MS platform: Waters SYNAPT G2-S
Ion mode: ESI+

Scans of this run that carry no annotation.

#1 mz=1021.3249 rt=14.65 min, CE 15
high, > 25 %: 717.436 824.491 824.994 840.849 956.874 996.760 1012.303 1013.991 1015.034 1015.677 1016.266 1019.693 1019.751 1021.312 1021.334 | mid, 5–25 %: 981.489 997.658 998.054 999.879 1004.903 1007.772 1012.999 1013.025 1014.184 1017.810 1019.322

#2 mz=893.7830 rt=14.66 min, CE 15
high, > 25 %: 84.080 118.915 129.102 699.385 717.430 717.930 749.804 752.124 760.029 773.968 802.521 813.784 824.496 824.993 831.360 841.687 845.477 847.875 856.961 869.734 871.954 880.778 890.009 890.506 890.894 891.162 891.592 893.779

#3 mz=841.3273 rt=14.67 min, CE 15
high, > 25 %: 84.081 86.097 120.081 129.102 693.053 709.860 717.437 717.927 765.729 774.474 816.439 823.275 824.491 825.000 825.499 827.264 828.116 829.371 829.809 830.467 831.738 833.799 836.009 836.366 836.561 838.900 839.507 839.552

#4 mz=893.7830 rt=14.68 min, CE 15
high, > 25 %: 84.044 104.054 120.080 129.102 664.625 665.707 717.927 792.750 824.491 824.510 824.997 853.938 861.599 870.689 880.651 880.687 881.829 881.895 883.355 883.407 888.592 889.622 890.517 890.952 892.118 893.781

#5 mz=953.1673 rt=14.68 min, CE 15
high, > 25 %: 129.102 631.404 717.430 717.934 774.471 795.778 824.487 864.234 869.605 924.082 931.844 936.255 941.696 941.887 942.001 942.100 942.419 943.477 945.223 949.475 950.505 950.546 950.922 951.153 951.248 951.327 953.168

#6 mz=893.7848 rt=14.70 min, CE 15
high, > 25 %: 120.080 129.101 318.119 631.907 657.483 739.851 743.502 776.754 787.673 822.849 824.995 826.211 829.453 843.832 860.789 862.363 867.809 870.652 871.056 877.937 882.912 882.969 885.017 885.472 890.523 891.688 891.879 893.790

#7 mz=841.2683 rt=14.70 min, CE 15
high, > 25 %: 84.081 86.096 129.102 631.402 632.407 693.380 717.427 717.932 732.503 771.621 771.850 777.979 787.965 794.422 799.556 804.803 807.335 810.869 819.238 824.495 824.992 826.276 826.381 829.970 832.802 836.599 837.936 839.216

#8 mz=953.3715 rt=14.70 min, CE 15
high, > 25 %: 917.626 935.042 937.083 947.995 953.360 | mid, 5–25 %: 120.080 129.103 717.421 717.924 773.969 826.868 890.517 919.388 922.038 925.542 927.509 937.512 940.049 940.693 941.652 941.919 942.085 946.791 949.502 949.937 950.526 950.897 951.331

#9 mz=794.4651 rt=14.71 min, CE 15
high, > 25 %: 84.082 120.081 129.104 136.075 250.145 538.169 550.000 574.861 575.374 631.404 636.458 669.366 669.711 672.032 699.389 717.927 735.239 752.447 755.663 766.074 767.350 772.884 773.082 775.122 783.969 784.525 790.634 792.793

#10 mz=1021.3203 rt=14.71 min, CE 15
high, > 25 %: 1010.464 1021.319 | mid, 5–25 %: 120.079 717.433 765.114 824.992 846.026 890.521 979.215 989.735 992.315 995.511 1003.311 1004.138 1004.384 1009.881 1011.661 1012.849 1014.525 1014.615 1014.738 1016.033 1018.650 1018.892 1019.458 1019.693

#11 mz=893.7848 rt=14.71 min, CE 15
high, > 25 %: 84.081 129.102 342.129 378.728 690.439 699.385 717.433 717.920 774.471 792.580 793.326 797.828 804.418 824.493 845.815 847.842 856.449 856.600 863.371 867.790 871.056 876.151 879.334 880.411 889.019 891.904

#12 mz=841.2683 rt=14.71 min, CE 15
high, > 25 %: 70.064 86.096 129.102 136.075 672.574 717.437 717.928 767.254 770.424 774.792 797.136 800.300 806.733 811.881 820.959 821.112 822.064 824.498 825.162 826.205 830.613 831.846 834.083 834.727 835.105 839.094 839.265 839.562

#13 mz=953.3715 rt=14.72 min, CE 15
high, > 25 %: 104.053 129.103 717.926 824.993 868.596 904.426 909.341 913.231 926.724 928.867 931.846 932.987 935.947 938.122 940.170 940.617 940.898 941.020 947.655 949.502 950.427 950.674 951.147 951.289 951.469 951.689 951.766 953.361

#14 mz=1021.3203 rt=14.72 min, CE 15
high, > 25 %: 631.401 956.127 992.758 1003.195 1005.066 1018.657 1021.310 1021.325 | mid, 5–25 %: 342.128 421.953 813.763 824.993 835.706 851.059 890.520 937.907 982.282 983.399 987.989 990.179 995.812 1007.811 1010.452 1010.542 1010.665 1014.460 1017.914 1018.598

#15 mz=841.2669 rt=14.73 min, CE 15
high, > 25 %: 92.949 94.018 120.957 129.103 677.511 721.448 788.057 797.868 799.764 801.013 802.622 807.817 818.768 820.617 827.500 828.562 829.204 829.796 830.444 830.803 833.937 834.920 837.058 837.098 837.249 838.209 838.973 839.261

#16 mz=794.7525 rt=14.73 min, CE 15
high, > 25 %: 120.080 129.103 136.075 325.935 493.940 564.275 574.869 593.676 631.405 651.517 663.296 708.882 716.374 723.209 730.015 752.945 754.283 758.190 762.704 763.628 768.761 772.927 773.200 773.967 774.473 788.976 790.227 794.755

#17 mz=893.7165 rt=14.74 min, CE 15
high, > 25 %: 84.080 251.969 631.910 699.393 717.432 728.585 750.787 819.408 821.118 824.492 840.693 850.911 857.900 862.042 876.788 879.469 880.774 882.006 882.778 883.208 885.675 888.281 888.635 889.592 889.679 891.311 891.662 892.026

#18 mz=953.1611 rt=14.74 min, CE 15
high, > 25 %: 86.096 670.754 826.009 879.981 907.008 927.908 930.328 940.834 941.960 942.027 942.974 943.032 945.460 946.077 946.097 947.401 947.886 949.642 949.711 950.007 950.969 951.242 951.419 953.156 | mid, 5–25 %: 728.600 867.965 895.110 943.633

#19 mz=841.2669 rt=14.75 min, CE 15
high, > 25 %: 70.065 217.130 342.129 520.044 575.362 621.361 621.686 632.622 693.385 703.736 710.184 712.494 717.431 741.400 753.215 798.837 802.896 813.630 818.443 823.188 824.750 824.786 824.989 835.260 835.444 837.564 839.000 839.724

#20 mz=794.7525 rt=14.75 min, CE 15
high, > 25 %: 84.081 104.052 120.080 127.050 129.102 197.167 301.129 430.225 445.509 524.796 550.005 659.272 665.373 667.853 699.395 717.430 744.200 752.816 753.905 754.823 760.822 764.665 767.423 774.915 779.829 788.229 790.704 792.740

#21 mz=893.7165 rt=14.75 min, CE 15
high, > 25 %: 129.103 549.999 645.594 717.931 723.034 744.513 767.958 772.370 774.976 781.023 788.277 824.997 830.233 834.302 847.499 850.671 855.682 863.222 867.059 871.223 879.312 880.960 881.972 884.523 886.008 889.804 891.422 891.735

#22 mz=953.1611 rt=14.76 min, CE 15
high, > 25 %: 129.102 139.949 159.095 717.929 757.871 772.668 777.513 799.828 804.964 824.503 829.536 861.093 871.108 875.878 883.641 921.959 922.986 929.185 937.218 937.378 938.499 946.332 947.785 948.051 948.483 949.619 949.987 951.361

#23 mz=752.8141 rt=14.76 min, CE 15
high, > 25 %: 84.079 86.096 120.080 129.104 153.104 185.123 187.143 520.539 533.025 545.757 555.307 566.651 586.294 607.339 627.369 654.024 676.334 683.866 688.053 693.395 698.036 699.053 718.229 718.340 721.856 734.970 742.201 746.783

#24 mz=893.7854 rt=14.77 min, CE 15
high, > 25 %: 129.101 256.946 637.703 767.449 774.165 796.582 806.187 812.997 824.485 839.941 840.318 851.640 855.361 867.867 869.521 870.639 878.799 879.488 879.609 883.224 883.362 883.887 887.142 887.224 888.651 890.019 891.299 892.142

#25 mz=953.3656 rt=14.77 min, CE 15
high, > 25 %: 129.101 516.665 807.658 824.997 858.484 862.579 894.321 904.115 905.450 936.695 937.498 940.145 944.217 944.808 950.364 950.876 951.799 | mid, 5–25 %: 174.058 696.400 699.391 722.068 736.762 787.895 826.899 866.748 911.334 942.423 944.515

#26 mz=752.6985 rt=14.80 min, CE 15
high, > 25 %: 102.008 120.080 129.104 167.081 176.107 271.212 286.118 305.134 310.210 313.276 387.176 416.137 426.782 515.786 531.212 548.328 550.667 594.023 596.996 622.571 642.685 661.308 661.666 663.932 687.687 694.068 722.915 723.627

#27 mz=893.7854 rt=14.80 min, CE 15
high, > 25 %: 86.097 129.103 136.075 209.090 216.097 279.170 341.305 433.805 516.008 517.812 520.037 551.281 557.379 574.858 614.359 621.685 657.726 659.008 665.384 682.380 682.544 748.312 750.954 773.958 824.506 826.431 852.903 862.132

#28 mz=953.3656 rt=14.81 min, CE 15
high, > 25 %: 185.091 220.106 238.129 343.110 400.674 413.180 430.900 505.592 552.716 557.279 575.359 618.150 623.976 631.409 634.019 660.900 683.382 710.313 717.432 717.936 736.846 755.877 771.093 774.462 790.851 896.446 938.219 947.213

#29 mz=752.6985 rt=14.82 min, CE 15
high, > 25 %: 84.044 129.101 158.095 182.132 216.099 221.125 226.116 245.131 263.148 304.813 326.821 376.187 395.205 409.218 444.241 488.230 534.500 550.671 564.655 587.997 593.698 594.633 629.870 632.086 636.919 643.016 694.743 702.855

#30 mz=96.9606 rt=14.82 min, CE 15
high, > 25 %: 50.070 69.994 71.002 | mid, 5–25 %: 52.013 71.962 72.964 88.897

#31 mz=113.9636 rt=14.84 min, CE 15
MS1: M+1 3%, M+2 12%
high, > 25 %: 54.442 104.634

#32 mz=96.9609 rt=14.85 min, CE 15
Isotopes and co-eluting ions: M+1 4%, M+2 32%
high, > 25 %: 51.364 57.473 59.338 61.757 63.803 70.705 70.944 76.927 89.116

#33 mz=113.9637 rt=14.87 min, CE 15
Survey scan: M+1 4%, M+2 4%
high, > 25 %: 67.532

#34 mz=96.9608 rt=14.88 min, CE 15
high, > 25 %: 53.904 67.932 70.062 80.074 90.026

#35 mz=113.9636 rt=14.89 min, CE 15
high, > 25 %: 78.130 102.241

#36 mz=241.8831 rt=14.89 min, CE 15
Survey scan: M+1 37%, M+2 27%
high, > 25 %: 72.939 96.958 112.978 123.894 140.871 140.875 141.884 143.910 144.868 155.853 155.863 157.894 172.860 172.868 201.096 204.834 210.992 218.866 220.833

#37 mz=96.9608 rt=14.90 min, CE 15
high, > 25 %: 60.875 65.800 80.018

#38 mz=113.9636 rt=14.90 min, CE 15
high, > 25 %: 72.937

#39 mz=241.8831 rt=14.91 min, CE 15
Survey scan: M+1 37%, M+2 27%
high, > 25 %: 90.033 95.084 108.974 114.981 127.863 128.924 141.877 143.029 143.859 144.868 156.892 158.099 167.042 172.862 173.860 174.868 181.018 198.842 201.899 | mid, 5–25 %: 159.933

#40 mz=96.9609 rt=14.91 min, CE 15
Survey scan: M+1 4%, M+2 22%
high, > 25 %: 52.541 54.724 60.540 66.718 77.701 79.950 | mid, 5–25 %: 55.116 58.109 76.265 79.918 80.993 81.508

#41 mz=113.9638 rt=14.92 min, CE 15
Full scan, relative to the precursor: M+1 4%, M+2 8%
high, > 25 %: 89.127 | mid, 5–25 %: 67.668 84.113

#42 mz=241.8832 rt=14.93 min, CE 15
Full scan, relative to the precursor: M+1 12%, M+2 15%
high, > 25 %: 96.929 107.895 112.085 129.979 141.822 144.917 149.984 158.889 161.068 172.863 172.879 173.864 199.791 204.835

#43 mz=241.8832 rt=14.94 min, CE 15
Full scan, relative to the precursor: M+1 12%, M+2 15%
high, > 25 %: 72.937 110.096 148.085 148.878 155.860 156.865 156.890 157.856 160.886 161.976 172.862 185.895 186.064 196.887 199.793 200.854 217.853 227.127 | mid, 5–25 %: 156.860

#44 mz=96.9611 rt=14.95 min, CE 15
high, > 25 %: 50.201 51.899 56.785 60.521 60.578 68.317 68.992 72.369 74.633 80.023 81.151

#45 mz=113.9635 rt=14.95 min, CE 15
high, > 25 %: 79.151 96.213 105.942

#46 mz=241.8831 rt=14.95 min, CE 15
high, > 25 %: 72.938 87.027 99.095 100.930 104.946 124.880 140.870 140.897 147.893 151.918 152.130 156.860 156.887 157.889 158.094 172.862 173.860 174.862 195.827 217.842

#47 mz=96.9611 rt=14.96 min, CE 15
high, > 25 %: 65.279

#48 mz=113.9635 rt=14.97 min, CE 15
high, > 25 %: 70.435

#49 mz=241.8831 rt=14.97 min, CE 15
high, > 25 %: 97.993 113.965 139.867 154.049 156.887 174.861 182.885 184.800 184.865 184.880 198.852 228.123 | mid, 5–25 %: 83.929 112.956 114.959 156.865 171.041 172.861 175.867 183.886 215.883

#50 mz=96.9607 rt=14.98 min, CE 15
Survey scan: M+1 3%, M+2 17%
high, > 25 %: 63.293 66.559 67.945 68.131 69.237 69.994 82.907 | mid, 5–25 %: 60.598

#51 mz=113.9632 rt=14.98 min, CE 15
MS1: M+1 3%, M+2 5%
high, > 25 %: 52.022 66.477 102.023

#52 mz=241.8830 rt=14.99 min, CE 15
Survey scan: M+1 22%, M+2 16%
high, > 25 %: 113.961 115.953 117.984 131.086 132.941 139.886 140.872 145.077 155.861 156.867 161.048 171.866 172.865 182.868 198.096 227.815 239.004
